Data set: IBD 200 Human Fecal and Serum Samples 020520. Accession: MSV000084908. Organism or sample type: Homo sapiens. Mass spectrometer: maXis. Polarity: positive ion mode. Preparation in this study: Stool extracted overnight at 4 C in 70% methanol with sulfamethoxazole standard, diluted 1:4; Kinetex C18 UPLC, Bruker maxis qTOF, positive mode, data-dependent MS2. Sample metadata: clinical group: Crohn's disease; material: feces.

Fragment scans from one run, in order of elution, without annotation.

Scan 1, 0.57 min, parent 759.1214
strong (>30%): 121.063 622.029
medium (5-30%): 138.088 623.030
weak (<5%): 122.067

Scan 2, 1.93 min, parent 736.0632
strong (>30%): 644.012
medium (5-30%): 115.033 645.019
weak (<5%): 646.006

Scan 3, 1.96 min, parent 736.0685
strong (>30%): 644.007
medium (5-30%): 115.033 622.036 645.020 646.019

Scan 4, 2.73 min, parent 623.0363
strong (>30%): 477.989 540.006 623.033
medium (5-30%): 331.951 393.970 413.972 415.971 455.988 475.991 541.008 558.016
weak (<5%): 351.956 457.982

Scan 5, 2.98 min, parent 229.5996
strong (>30%): 84.080 98.058 165.076 188.067 189.076 221.083
medium (5-30%): 126.050 151.079 187.060 190.082 214.077 215.055 216.061 227.090

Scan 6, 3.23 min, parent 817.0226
strong (>30%): 419.002 420.999
medium (5-30%): 240.978 420.008 422.004 422.995
weak (<5%): 163.014 319.000

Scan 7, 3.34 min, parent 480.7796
strong (>30%): 187.106 279.127 479.244

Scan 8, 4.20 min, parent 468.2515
strong (>30%): 344.172
medium (5-30%): 110.072 149.011 156.074 157.076 253.102 285.158 286.159 301.153 343.160 345.173 346.173 466.287 468.247

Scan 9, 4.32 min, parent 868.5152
strong (>30%): 868.507
weak (<5%): 866.501

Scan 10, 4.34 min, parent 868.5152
strong (>30%): 868.508
weak (<5%): 644.010

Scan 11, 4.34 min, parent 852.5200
strong (>30%): 852.514
weak (<5%): 491.004 688.361

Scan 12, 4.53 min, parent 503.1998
strong (>30%): 422.168 422.670 503.196
medium (5-30%): 85.027 127.037 145.047 263.058 272.064 399.164 399.668 423.173 431.173 501.236

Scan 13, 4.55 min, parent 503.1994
strong (>30%): 422.168 422.671 503.195
medium (5-30%): 85.027 127.037 145.047 263.057 272.064 399.164 399.668 423.171 431.173
weak (<5%): 97.026 408.170

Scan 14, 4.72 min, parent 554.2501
strong (>30%): 554.245
medium (5-30%): 227.101 518.229
weak (<5%): 388.890 536.235

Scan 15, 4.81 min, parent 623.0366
strong (>30%): 540.006 623.032
medium (5-30%): 331.951 393.968 413.977 415.974 455.989 475.995 477.988 558.015
weak (<5%): 351.956 541.004

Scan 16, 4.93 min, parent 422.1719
strong (>30%): 255.211 261.025 279.035 422.170
medium (5-30%): 147.114 149.130 158.994 191.034 219.016 231.016 243.016 263.061 272.065 363.062

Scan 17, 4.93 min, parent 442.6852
strong (>30%): 422.167 422.670
medium (5-30%): 121.098 261.027 263.058 279.038 303.035 423.172
weak (<5%): 147.115 243.014 272.061 431.173

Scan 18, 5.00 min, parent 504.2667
strong (>30%): 504.263
medium (5-30%): 486.253
weak (<5%): 417.664 450.231 487.251

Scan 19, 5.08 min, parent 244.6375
strong (>30%): 81.069 91.053 93.068 97.966 105.068 119.084 124.084 131.084 144.091 145.099 157.098 185.044
medium (5-30%): 95.083 133.100

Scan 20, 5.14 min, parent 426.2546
strong (>30%): 335.235 353.246 354.249 371.256
medium (5-30%): 245.152 271.166 317.226 336.237 372.259 399.234 408.240 409.204 417.245 426.252

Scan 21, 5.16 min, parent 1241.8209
strong (>30%): 429.259 835.535 836.536
medium (5-30%): 430.265 837.540

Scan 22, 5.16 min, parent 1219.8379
strong (>30%): 389.267 407.277 813.551 814.553
medium (5-30%): 353.243 371.261 390.271 408.283
weak (<5%): 354.247 815.563

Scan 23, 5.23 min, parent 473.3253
strong (>30%): 252.136 282.146 429.258 473.322
medium (5-30%): 103.050 133.096 181.097 196.105 197.111 211.111 252.095 253.139 283.150 430.267

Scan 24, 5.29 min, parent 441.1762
strong (>30%): 196.110 252.135
medium (5-30%): 117.066 253.140
weak (<5%): 91.052 224.104

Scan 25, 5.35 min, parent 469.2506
strong (>30%): 469.247
medium (5-30%): 107.046 160.111 187.096 204.097 208.076 218.113 246.147 442.218
weak (<5%): 209.080 233.136 247.153 395.220 441.216

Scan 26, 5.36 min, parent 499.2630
strong (>30%): 499.258
medium (5-30%): 126.053 137.060 190.092 218.114 233.138 238.082 246.150 247.151 425.223 471.227 472.232
weak (<5%): 192.077 454.211

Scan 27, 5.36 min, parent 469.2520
strong (>30%): 469.247
medium (5-30%): 162.067 187.096 189.143 208.074 233.137 246.150 247.150 429.260 441.228 442.216
weak (<5%): 70.066 158.094 423.203

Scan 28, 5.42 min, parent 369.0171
strong (>30%): 353.245 355.261
medium (5-30%): 107.083 135.117 145.100 159.114 185.130 199.143 209.130 211.145 227.143 245.152 254.201 273.179

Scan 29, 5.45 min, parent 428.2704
strong (>30%): 355.261
medium (5-30%): 356.265 373.272
weak (<5%): 245.152

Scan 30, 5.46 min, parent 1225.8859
strong (>30%): 373.273 817.584 818.588
medium (5-30%): 355.262 374.276 391.283 799.575 800.576 819.590
